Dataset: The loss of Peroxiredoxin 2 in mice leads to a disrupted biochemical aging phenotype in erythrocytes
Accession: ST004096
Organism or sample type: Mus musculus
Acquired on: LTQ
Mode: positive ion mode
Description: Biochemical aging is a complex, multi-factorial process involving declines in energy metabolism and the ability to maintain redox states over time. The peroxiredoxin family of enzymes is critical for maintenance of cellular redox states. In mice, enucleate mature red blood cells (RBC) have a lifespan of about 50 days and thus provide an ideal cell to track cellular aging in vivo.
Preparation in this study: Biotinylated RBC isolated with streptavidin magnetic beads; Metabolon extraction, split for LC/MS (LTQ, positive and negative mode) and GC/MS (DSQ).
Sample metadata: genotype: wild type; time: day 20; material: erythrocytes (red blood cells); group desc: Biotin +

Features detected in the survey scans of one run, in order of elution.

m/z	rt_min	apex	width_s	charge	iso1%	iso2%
148.2	1.73	2.6e4	19	-	-	-
411.5	1.73	9.7e3	7	-	-	-
238.1	1.73	9.3e3	32	-	-	-
300.0	1.73	7.8e3	4	-	-	-
491.1	1.74	1.7e4	2	1	29	9
412.0	1.76	7.9e3	4	-	-	-
250.0	1.76	6.7e3	20	-	-	-
394.5	1.78	2.2e4	3	-	-	-
208.0	1.79	1.2e4	19	-	-	-
568.1	1.79	7.1e3	2	1	31	25
179.1	1.79	1.6e4	20	-	-	-
121.1	1.80	4.8e4	19	-	-	-
329.9	1.82	1.7e4	20	-	-	-
122.2	1.82	9.8e3	20	-	-	-
434.0	1.82	6.9e3	2	-	-	-
194.1	1.83	2.5e4	51	-	-	-
411.0	1.83	9.2e3	5	-	-	-
191.1	1.84	1.2e4	20	-	-	-
302.2	1.85	3.0e4	2	-	-	-
536.0	1.85	7.3e3	3	-	-	-
332.1	1.85	6.2e3	6	-	-	-
567.9	1.85	4.2e4	2	1	52	4
359.3	1.85	1.8e4	3	-	-	-
368.1	1.85	1.8e4	2	-	-	-
273.1	1.85	1.4e4	2	-	-	-
389.9	1.85	1.2e4	2	-	-	-
539.4	1.85	1.2e4	1	-	-	-
409.2	1.85	1.2e4	4	-	-	-
305.0	1.85	1.1e4	2	-	-	-
369.3	1.85	1.1e4	3	-	-	-
564.1	1.85	1.0e4	3	-	-	-
461.8	1.85	9.7e3	2	-	-	-
352.2	1.85	7.7e3	2	-	-	-
520.9	1.85	6.5e3	2	-	-	-
345.4	1.86	3.3e4	3	-	-	-
243.4	1.86	2.9e4	2	-	-	-
233.3	1.86	2.0e4	12	-	-	-
308.1	1.86	1.9e4	2	-	-	-
344.1	1.86	1.6e4	3	-	-	-
446.0	1.86	1.5e4	2	1	48	14
274.0	1.86	1.4e4	2	-	-	-
276.2	1.86	1.3e4	2	-	-	-
319.0	1.86	1.3e4	2	1	36	-
287.1	1.86	1.1e4	3	-	-	-
431.1	1.86	9.0e3	2	-	-	-
343.1	1.86	8.7e3	3	-	-	-
305.1	1.86	8.3e3	6	-	-	-
360.0	1.86	7.5e3	3	1	31	-
439.1	1.86	6.8e3	3	-	-	-
445.0	1.86	6.5e3	4	-	-	-
531.2	1.87	3.5e4	2	1	39	12
306.0	1.87	6.5e3	3	-	-	-
225.1	1.89	1.8e4	5	-	-	-
120.3	1.89	1.1e4	4	-	-	-
99.4	1.89	7.8e3	3	-	-	-
380.1	1.91	2.9e4	2	1	26	14
375.3	1.91	6.3e3	4	-	-	-
179.1	1.92	1.9e4	22	-	-	-
211.2	1.93	3.2e4	8	-	-	-
293.2	1.93	8.4e3	2	-	-	-
475.1	1.93	7.5e3	2	1	36	-
121.1	1.94	4.8e4	20	-	-	-
411.9	1.94	1.0e4	6	1	44	-
217.1	1.96	4.5e4	21	-	-	-
436.1	1.96	4.3e4	2	1	23	10
411.6	1.97	1.1e4	8	-	-	-
245.1	1.98	1.2e4	4	-	-	-
246.0	1.98	1.2e4	5	-	-	-
266.1	1.98	7.0e3	3	-	-	-
336.5	1.98	6.4e3	8	-	-	-
231.1	1.99	4.7e4	2	-	-	-
531.1	1.99	4.7e4	2	1	32	8
422.0	2.02	1.1e4	2	1	29	-
316.2	2.03	3.5e4	2	1	20	-
409.1	2.04	8.7e3	2	-	-	-
242.1	2.05	1.6e4	3	-	-	-
411.3	2.05	1.4e4	6	-	-	-
156.2	2.05	9.8e3	13	-	-	-
445.1	2.06	2.2e4	2	1	33	14
134.2	2.06	1.5e4	21	-	-	-
394.4	2.07	2.7e4	10	-	-	-
422.0	2.07	6.8e3	3	-	-	-
163.1	2.09	2.6e4	46	-	-	-
255.1	2.11	1.6e4	9	-	-	-
229.0	2.11	2.5e4	3	-	-	-
392.1	2.11	7.9e3	12	-	-	-
273.1	2.11	7.3e3	11	-	-	-
279.9	2.13	3.1e4	4	-	-	-
533.1	2.14	8.3e3	2	1	23	-
402.3	2.14	7.9e3	3	-	-	-
412.4	2.14	7.8e3	3	-	-	-
250.1	2.15	8.7e3	19	-	-	-
411.2	2.16	1.5e4	9	-	-	-
462.2	2.16	9.5e3	2	-	-	-
146.1	2.17	2.9e4	3	-	-	-
129.1	2.18	5.3e4	3	-	-	-
296.0	2.18	6.8e3	10	-	-	-
300.2	2.19	2.6e4	2	-	-	-
301.1	2.19	1.3e4	2	-	-	-
235.1	2.19	1.3e4	21	-	-	-
599.4	2.19	1.4e4	2	1	40	-
259.9	2.20	1.2e4	9	-	-	-
410.7	2.21	1.1e4	5	-	-	-
380.2	2.21	1.1e4	2	1	26	-
310.1	2.21	7.7e3	4	-	-	-
315.4	2.21	2.0e4	2	-	-	-
309.0	2.21	1.9e4	2	-	-	-
317.0	2.21	1.2e4	2	-	-	-
312.1	2.21	8.5e3	5	-	-	-
522.8	2.21	8.1e3	3	-	-	-
356.1	2.21	6.6e3	2	-	-	-
603.9	2.22	2.9e4	2	1	49	-
320.1	2.22	1.8e4	2	-	-	-
343.9	2.22	1.8e4	2	-	-	-
357.9	2.22	1.7e4	2	-	-	-
318.1	2.22	1.2e4	3	-	-	-
340.9	2.22	1.1e4	3	1	32	-
487.4	2.22	1.0e4	2	-	-	-
367.3	2.22	8.6e3	3	1	37	-
522.2	2.22	8.3e3	2	-	-	-
439.8	2.22	8.1e3	2	-	-	-
355.2	2.22	7.7e3	2	-	-	-
282.1	2.22	7.7e3	4	-	-	-
344.9	2.22	7.5e3	2	-	-	-
684.2	2.22	7.0e3	2	-	-	-
417.2	2.23	3.2e4	2	-	-	-
232.1	2.23	3.1e4	3	-	-	-
354.3	2.23	1.4e4	2	-	-	-
440.9	2.23	1.4e4	2	-	-	-
340.5	2.23	1.0e4	3	1	35	-
295.1	2.23	9.6e3	6	-	-	-
294.1	2.23	9.5e3	4	-	-	-
339.2	2.23	8.5e3	3	-	-	-
407.5	2.23	8.4e3	4	-	-	-
521.0	2.23	7.8e3	3	-	-	-
390.1	2.23	7.7e3	2	-	-	-
297.3	2.24	1.3e4	3	-	-	-
205.1	2.25	4.4e4	2	-	-	-
383.5	2.25	9.0e3	2	-	-	-
385.1	2.25	8.9e3	5	-	-	-
256.1	2.25	5.0e4	3	1	23	-
261.1	2.25	1.2e4	3	-	-	-
239.2	2.26	1.7e4	9	-	-	-
409.9	2.26	6.5e3	4	-	-	-
275.1	2.27	2.5e4	2	1	23	-
445.1	2.27	1.7e4	3	-	-	-
255.2	2.27	1.3e4	24	-	-	-
253.1	2.27	1.1e4	3	-	-	-
164.0	2.28	4.7e4	24	-	-	-
394.5	2.28	3.3e4	6	-	-	-
284.1	2.28	1.4e4	2	-	-	-
289.1	2.28	8.6e3	2	-	-	-
121.1	2.28	4.2e4	21	-	-	-
241.1	2.28	1.5e4	8	-	-	-
412.0	2.28	1.2e4	3	-	-	-
244.1	2.29	2.5e4	2	-	-	-
245.1	2.30	2.0e4	4	-	-	-
252.1	2.30	8.5e3	4	-	-	-
336.2	2.30	6.5e3	4	-	-	-
411.3	2.31	1.7e4	5	-	-	-
148.2	2.32	2.8e4	23	-	-	-
113.2	2.32	1.2e4	15	-	-	-
300.2	2.33	4.0e4	2	-	-	-
301.0	2.33	1.5e4	3	-	-	-
599.3	2.33	8.5e3	2	1	48	-
323.5	2.33	8.0e3	5	-	-	-
445.1	2.33	2.9e4	2	-	-	-
246.1	2.33	1.7e4	5	-	-	-
357.2	2.34	9.4e3	2	1	37	-
273.1	2.34	8.1e3	19	-	-	-
283.1	2.35	1.1e4	8	-	-	-
426.0	2.36	7.3e3	7	-	-	-
278.3	2.37	1.7e4	10	-	-	-
394.4	2.38	5.1e4	6	-	-	-
329.3	2.40	1.5e4	4	-	-	-
328.2	2.40	9.3e3	2	-	-	-
413.1	2.40	7.7e3	4	-	-	-
286.9	2.41	7.8e3	4	-	-	-
533.2	2.42	8.8e3	2	1	22	-
418.5	2.44	1.0e4	2	-	-	-
468.1	2.45	4.3e4	2	1	24	15
473.2	2.45	6.4e3	3	-	-	-
411.5	2.46	2.0e4	9	1	28	28
120.2	2.46	6.6e3	16	-	-	-
416.3	2.47	1.6e4	3	-	-	-
410.9	2.47	1.5e4	3	-	-	-
401.4	2.47	1.0e4	16	-	-	-
101.2	2.48	1.4e4	30	-	-	-
261.1	2.49	1.9e4	2	-	-	-
442.0	2.49	1.5e4	4	1	23	23
242.1	2.49	1.5e4	5	-	-	-
410.0	2.49	1.2e4	4	-	-	-
264.1	2.49	1.1e4	8	-	-	-
305.2	2.49	1.0e4	2	-	-	-
249.1	2.49	9.3e3	9	-	-	-
507.8	2.49	8.4e3	2	1	41	-
312.3	2.49	8.2e3	18	-	-	-
188.0	2.50	4.1e4	3	-	-	-
201.0	2.50	4.1e4	5	-	-	-
200.1	2.50	2.9e4	23	-	-	-
194.1	2.50	2.5e4	23	-	-	-
420.1	2.50	7.2e3	2	-	-	-
176.1	2.50	2.1e4	24	-	-	-
161.0	2.50	1.7e4	23	-	-	-
319.2	2.50	1.4e4	2	-	-	-
441.6	2.50	1.1e4	4	1	31	-
162.1	2.51	2.1e4	45	-	-	-
328.1	2.51	1.7e4	3	-	-	-
228.0	2.52	2.1e4	4	-	-	-
474.1	2.53	4.1e4	2	1	35	11
237.1	2.53	8.5e3	21	-	-	-
165.0	2.54	3.0e4	24	-	-	-
127.2	2.54	2.0e4	24	-	-	-
236.1	2.55	9.2e3	23	-	-	-
233.0	2.55	1.0e4	3	-	-	-
296.0	2.55	8.2e3	16	-	-	-
189.1	2.56	1.6e4	23	-	-	-
410.5	2.56	1.4e4	5	-	-	-
409.4	2.56	9.2e3	5	-	-	-
288.0	2.56	9.2e3	18	-	-	-
284.2	2.57	2.4e4	5	-	-	-
258.0	2.57	1.1e4	5	-	-	-
126.2	2.57	8.1e3	23	-	-	-
267.1	2.57	8.0e3	6	-	-	-
227.2	2.58	4.5e4	2	-	-	-
219.1	2.58	3.2e4	3	-	-	-
175.0	2.58	2.2e4	23	-	-	-
275.0	2.58	1.2e4	2	-	-	-
411.3	2.58	2.4e4	6	-	-	-
214.1	2.58	2.2e4	3	-	-	-
220.0	2.58	1.4e4	19	-	-	-
193.2	2.59	1.6e4	22	-	-	-
192.1	2.60	4.9e4	2	-	-	-
261.1	2.60	4.8e4	2	1	24	-
300.0	2.60	3.7e4	3	-	-	-
360.0	2.60	3.4e4	1	1	26	-
229.0	2.60	2.4e4	3	-	-	-
304.0	2.60	1.6e4	2	-	-	-
300.9	2.60	1.5e4	3	-	-	-
230.1	2.60	1.4e4	11	-	-	-
270.1	2.60	1.2e4	3	-	-	-
354.2	2.60	1.2e4	11	-	-	-
298.0	2.60	9.5e3	4	-	-	-
343.1	2.60	8.3e3	1	-	-	-
277.1	2.60	7.3e3	2	-	-	-
290.1	2.60	6.9e3	9	-	-	-
190.1	2.61	3.9e4	5	-	-	-
374.9	2.61	3.1e4	3	1	39	18
374.2	2.61	1.9e4	2	-	-	-
352.9	2.61	1.5e4	3	-	-	-
397.1	2.61	1.4e4	16	-	-	-
269.2	2.61	1.3e4	17	-	-	-
302.9	2.61	1.3e4	3	-	-	-
304.9	2.61	1.1e4	2	-	-	-
442.3	2.61	9.2e3	5	-	-	-
444.9	2.61	8.3e3	2	-	-	-
420.2	2.61	7.9e3	5	-	-	-
310.0	2.61	7.5e3	5	-	-	-
336.1	2.61	6.3e3	4	-	-	-
315.1	2.61	2.1e4	4	-	-	-
407.6	2.61	1.3e4	3	-	-	-
274.0	2.61	7.5e3	5	-	-	-
591.1	2.62	5.5e4	2	1	26	23
245.0	2.62	5.3e4	3	-	-	-
574.8	2.62	3.4e4	2	1	54	20
609.0	2.62	3.3e4	2	1	37	-
614.9	2.62	3.2e4	2	1	35	-
216.0	2.62	3.1e4	2	-	-	-
607.0	2.62	3.0e4	2	-	-	-
301.9	2.62	2.8e4	4	-	-	-
433.1	2.62	2.4e4	2	-	-	-
611.0	2.62	2.3e4	2	1	21	-
423.2	2.62	2.2e4	2	-	-	-
407.1	2.62	1.3e4	3	-	-	-
243.1	2.62	1.3e4	8	-	-	-
619.3	2.62	1.2e4	3	-	-	-
438.2	2.62	1.1e4	4	-	-	-
589.8	2.62	9.9e3	2	-	-	-
600.7	2.62	9.1e3	3	-	-	-
618.3	2.62	9.0e3	4	-	-	-
439.1	2.62	8.9e3	3	-	-	-
613.9	2.62	8.9e3	2	-	-	-
319.8	2.62	8.6e3	2	-	-	-
469.0	2.62	8.3e3	3	-	-	-
441.9	2.62	7.7e3	6	-	-	-
597.2	2.62	7.5e3	3	-	-	-
388.1	2.62	7.2e3	4	-	-	-
335.2	2.62	6.8e3	3	-	-	-
576.2	2.62	6.6e3	4	-	-	-
452.0	2.62	6.4e3	3	-	-	-
244.0	2.63	4.1e4	2	-	-	-
422.1	2.63	2.9e4	2	-	-	-
431.2	2.63	2.8e4	2	1	25	-
573.7	2.63	2.6e4	2	-	-	-
456.4	2.63	2.3e4	3	-	-	-
568.7	2.63	1.5e4	2	1	45	-
318.8	2.63	1.5e4	2	-	-	-
616.9	2.63	1.5e4	2	-	-	-
413.4	2.63	1.4e4	2	1	44	-
775.8	2.63	1.4e4	3	-	-	-
628.1	2.63	1.3e4	2	-	-	-
314.0	2.63	1.3e4	5	-	-	-
425.2	2.63	1.3e4	2	-	-	-
346.1	2.63	1.2e4	3	-	-	-
424.2	2.63	1.1e4	2	-	-	-
572.9	2.63	1.1e4	3	-	-	-
285.1	2.63	9.6e3	10	-	-	-
613.1	2.63	9.6e3	2	-	-	-
567.4	2.63	8.7e3	3	-	-	-
406.0	2.63	7.9e3	4	-	-	-
380.7	2.63	7.9e3	2	-	-	-
620.0	2.63	7.3e3	4	-	-	-
483.1	2.63	6.9e3	2	-	-	-
570.7	2.63	6.5e3	2	-	-	-
315.9	2.63	4.8e4	3	1	27	-
453.3	2.63	2.4e4	2	-	-	-
382.9	2.63	2.1e4	3	-	-	-
595.7	2.63	1.5e4	2	-	-	-
452.5	2.63	1.5e4	3	-	-	-
435.1	2.63	1.2e4	3	-	-	-
337.0	2.63	1.1e4	9	-	-	-
293.1	2.63	1.1e4	8	-	-	-
400.2	2.63	1.0e4	2	-	-	-
620.8	2.63	9.9e3	2	-	-	-
310.6	2.63	9.6e3	5	-	-	-
430.2	2.63	8.4e3	3	-	-	-
427.2	2.63	7.8e3	5	-	-	-
320.3	2.63	7.4e3	2	-	-	-
461.1	2.63	6.8e3	3	-	-	-
183.1	2.64	2.2e4	73	-	-	-
389.2	2.64	1.4e4	2	-	-	-
281.2	2.64	1.2e4	2	-	-	-
287.0	2.64	1.2e4	9	-	-	-
399.6	2.64	8.9e3	3	-	-	-
254.1	2.64	6.8e3	12	-	-	-
307.1	2.65	8.9e3	5	-	-	-
804.7	2.65	6.7e3	3	-	-	-
140.2	2.65	1.9e4	2	-	-	-
157.1	2.66	2.5e4	7	-	-	-
192.1	2.66	2.4e4	6	-	-	-
411.7	2.66	2.0e4	7	-	-	-
334.2	2.66	9.2e3	2	-	-	-
268.1	2.67	2.7e4	3	-	-	-
160.1	2.67	2.1e4	5	-	-	-
240.1	2.67	1.0e4	5	-	-	-
266.1	2.67	8.2e3	2	-	-	-
250.1	2.67	7.7e3	28	-	-	-
441.6	2.67	7.1e3	3	-	-	-
121.1	2.67	3.5e4	5	-	-	-
273.1	2.67	9.5e3	5	-	-	-
357.4	2.69	3.0e4	2	-	-	-
145.1	2.69	1.7e4	6	-	-	-
251.0	2.69	1.5e4	7	-	-	-
418.7	2.69	1.2e4	6	-	-	-
286.0	2.69	1.0e4	5	-	-	-
122.2	2.69	7.5e3	5	-	-	-
713.3	2.69	7.0e3	2	1	62	-
99.5	2.69	6.8e3	3	-	-	-
155.1	2.70	2.1e4	6	-	-	-
258.0	2.70	2.0e4	2	-	-	-
363.2	2.70	1.2e4	2	-	-	-
259.2	2.70	9.6e3	3	-	-	-
265.1	2.70	7.3e3	4	-	-	-
341.2	2.70	6.9e3	3	-	-	-
292.1	2.70	6.6e3	3	-	-	-
195.1	2.70	5.2e4	7	-	-	-
104.2	2.70	1.6e4	6	-	-	-
372.0	2.70	1.4e4	3	1	26	-
248.1	2.70	8.6e3	6	-	-	-
219.1	2.71	1.4e4	5	-	-	-
120.1	2.71	6.5e3	5	-	-	-
249.1	2.71	6.4e3	5	-	-	-
209.1	2.72	3.7e4	2	-	-	-
354.4	2.72	8.7e3	4	-	-	-
238.2	2.72	6.9e3	3	-	-	-
156.2	2.72	2.5e4	2	-	-	-
655.0	2.72	6.5e3	3	-	-	-
177.0	2.73	2.6e4	20	-	-	-
299.1	2.73	1.4e4	5	-	-	-
506.5	2.73	1.4e4	3	-	-	-
596.9	2.73	1.3e4	3	-	-	-
262.0	2.73	9.5e3	6	-	-	-
367.1	2.73	8.8e3	3	-	-	-
589.4	2.73	7.6e3	2	-	-	-
222.1	2.74	4.7e4	3	-	-	-
595.1	2.74	4.1e4	3	-	-	-
593.0	2.74	3.0e4	3	-	-	-
334.0	2.74	2.5e4	4	-	-	-
383.8	2.74	2.4e4	3	-	-	-
365.5	2.74	2.2e4	2	-	-	-
508.8	2.74	2.1e4	3	-	-	-
482.7	2.74	2.1e4	2	-	-	-
477.7	2.74	1.9e4	2	-	-	-
479.1	2.74	1.6e4	2	-	-	-
596.7	2.74	1.3e4	3	-	-	-
525.0	2.74	1.2e4	3	-	-	-
335.0	2.74	1.0e4	3	-	-	-
661.7	2.74	8.8e3	2	-	-	-
635.9	2.74	8.7e3	3	-	-	-
492.3	2.74	7.4e3	4	-	-	-
